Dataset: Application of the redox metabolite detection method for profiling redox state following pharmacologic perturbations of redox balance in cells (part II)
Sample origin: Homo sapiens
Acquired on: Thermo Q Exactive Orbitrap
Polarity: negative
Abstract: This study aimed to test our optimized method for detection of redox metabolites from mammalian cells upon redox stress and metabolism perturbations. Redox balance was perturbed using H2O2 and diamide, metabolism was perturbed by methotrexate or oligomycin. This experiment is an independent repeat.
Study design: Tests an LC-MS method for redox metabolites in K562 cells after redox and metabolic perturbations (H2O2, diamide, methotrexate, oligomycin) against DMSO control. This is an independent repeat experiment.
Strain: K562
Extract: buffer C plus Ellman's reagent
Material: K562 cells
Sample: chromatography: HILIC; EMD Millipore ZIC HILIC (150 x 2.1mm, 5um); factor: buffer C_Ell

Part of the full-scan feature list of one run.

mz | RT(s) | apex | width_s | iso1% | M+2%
195.906 | 6 | 7.5e4 | 37 | - | -
115.076 | 9 | 4.9e5 | 7 | - | -
136.892 | 14 | 7.7e4 | 22 | - | -
81.046 | 15 | 7.5e5 | 15 | - | -
115.076 | 20 | 4.8e5 | 15 | - | -
91.022 | 24 | 9.4e5 | 7 | - | -
128.035 | 26 | 5.9e5 | 19 | - | -
118.005 | 30 | 2.1e5 | 85 | - | -
115.076 | 32 | 4.8e5 | 7 | - | -
121.030 | 33 | 3.4e5 | 27 | - | -
129.092 | 33 | 2.3e5 | 37 | - | -
91.022 | 38 | 9.4e5 | 13 | - | -
81.046 | 38 | 7.4e5 | 27 | - | -
91.022 | 42 | 8.4e5 | 6 | - | -
135.971 | 44 | 2.9e5 | 57 | - | -
115.077 | 45 | 4.9e5 | 8 | - | -
91.022 | 51 | 9.4e5 | 27 | - | -
355.188 | 53 | 6.1e4 | 23 | 23 | -
128.035 | 57 | 5.6e5 | 10 | - | -
134.895 | 62 | 9.3e4 | 13 | - | -
115.076 | 65 | 4.5e5 | 13 | - | -
121.030 | 67 | 3.5e5 | 30 | - | -
86.000 | 67 | 2.1e5 | 32 | - | -
146.966 | 69 | 3.4e5 | 40 | - | -
138.911 | 69 | 2.2e5 | 15 | - | -
178.903 | 71 | 2.3e5 | 33 | - | -
156.921 | 71 | 1.1e5 | 31 | - | -
133.945 | 71 | 9.1e4 | 33 | - | -
290.945 | 72 | 9.0e4 | 27 | - | -
194.906 | 73 | 8.1e5 | 33 | - | -
117.929 | 73 | 6.6e5 | 33 | 7 | -
118.927 | 73 | 1.5e5 | 33 | - | -
195.906 | 73 | 1.4e5 | 28 | - | -
284.868 | 73 | 1.0e5 | 26 | - | -
201.906 | 73 | 9.0e4 | 22 | - | -
216.854 | 73 | 8.8e4 | 24 | - | -
256.846 | 73 | 8.1e4 | 8 | - | -
121.030 | 78 | 3.4e5 | 13 | - | -
244.875 | 78 | 1.8e5 | 31 | - | -
99.926 | 78 | 6.7e4 | 33 | - | -
114.934 | 80 | 2.6e5 | 35 | - | -
91.022 | 82 | 8.7e5 | 15 | 4 | -
316.891 | 82 | 8.6e4 | 32 | - | -
260.849 | 84 | 7.3e4 | 31 | - | -
121.030 | 93 | 3.2e5 | 22 | - | -
134.895 | 95 | 4.8e5 | 9 | - | -
865.509 | 95 | 3.1e5 | 9 | 57 | -
136.892 | 95 | 1.4e5 | 9 | - | -
647.250 | 95 | 7.3e4 | 6 | - | -
410.222 | 95 | 6.6e4 | 4 | - | -
465.305 | 96 | 3.0e5 | 9 | 25 | -
393.769 | 96 | 9.1e4 | 6 | 56 | -
819.522 | 97 | 8.6e5 | 9 | - | -
861.556 | 97 | 8.5e5 | 11 | 48 | -
883.540 | 97 | 8.5e5 | 11 | 53 | -
885.555 | 97 | 7.5e5 | 11 | 50 | -
835.537 | 97 | 6.9e5 | 17 | 84 | -
745.507 | 97 | 5.9e5 | 9 | - | -
834.531 | 97 | 5.8e5 | 11 | - | -
287.143 | 97 | 5.5e5 | 11 | 26 | -
760.519 | 97 | 5.2e5 | 13 | - | -
833.522 | 97 | 4.4e5 | 13 | - | -
887.570 | 97 | 4.1e5 | 11 | 63 | -
280.135 | 97 | 3.4e5 | 11 | 23 | -
272.119 | 97 | 3.1e5 | 6 | 20 | -
821.536 | 97 | 2.8e5 | 9 | - | -
909.554 | 97 | 2.8e5 | 9 | - | -
684.266 | 97 | 2.7e5 | 8 | 24 | -
719.491 | 97 | 2.6e5 | 9 | - | -
772.531 | 97 | 2.4e5 | 9 | - | -
911.569 | 97 | 2.4e5 | 9 | 65 | -
771.523 | 97 | 2.3e5 | 9 | - | -
80.965 | 97 | 2.0e5 | 41 | - | -
859.540 | 97 | 1.9e5 | 9 | - | -
463.265 | 97 | 1.6e5 | 10 | - | -
799.554 | 97 | 1.6e5 | 9 | - | -
787.538 | 97 | 1.5e5 | 9 | - | -
391.359 | 97 | 1.1e5 | 5 | - | -
758.505 | 97 | 9.7e4 | 9 | - | -
473.283 | 97 | 8.8e4 | 6 | - | -
426.969 | 97 | 8.5e4 | 15 | - | -
656.233 | 97 | 8.4e4 | 5 | - | -
83.061 | 97 | 8.4e4 | 9 | - | -
392.761 | 97 | 7.7e4 | 6 | - | -
379.754 | 97 | 7.2e4 | 6 | 68 | -
489.278 | 97 | 7.1e4 | 6 | - | -
83.059 | 97 | 6.7e4 | 9 | - | -
697.295 | 99 | 1.3e5 | 5 | 47 | -
367.359 | 99 | 9.5e4 | 9 | - | -
746.515 | 100 | 6.6e5 | 11 | - | -
714.512 | 100 | 4.8e5 | 13 | - | -
840.547 | 100 | 3.5e5 | 11 | 52 | -
762.514 | 100 | 3.5e5 | 13 | 67 | -
337.206 | 100 | 3.1e5 | 12 | 16 | -
274.124 | 100 | 3.0e5 | 10 | 28 | -
740.527 | 100 | 2.0e5 | 9 | - | -
313.079 | 100 | 1.9e5 | 9 | - | -
465.289 | 100 | 1.6e5 | 10 | - | -
321.211 | 100 | 1.5e5 | 10 | - | -
429.374 | 100 | 1.3e5 | 6 | - | -
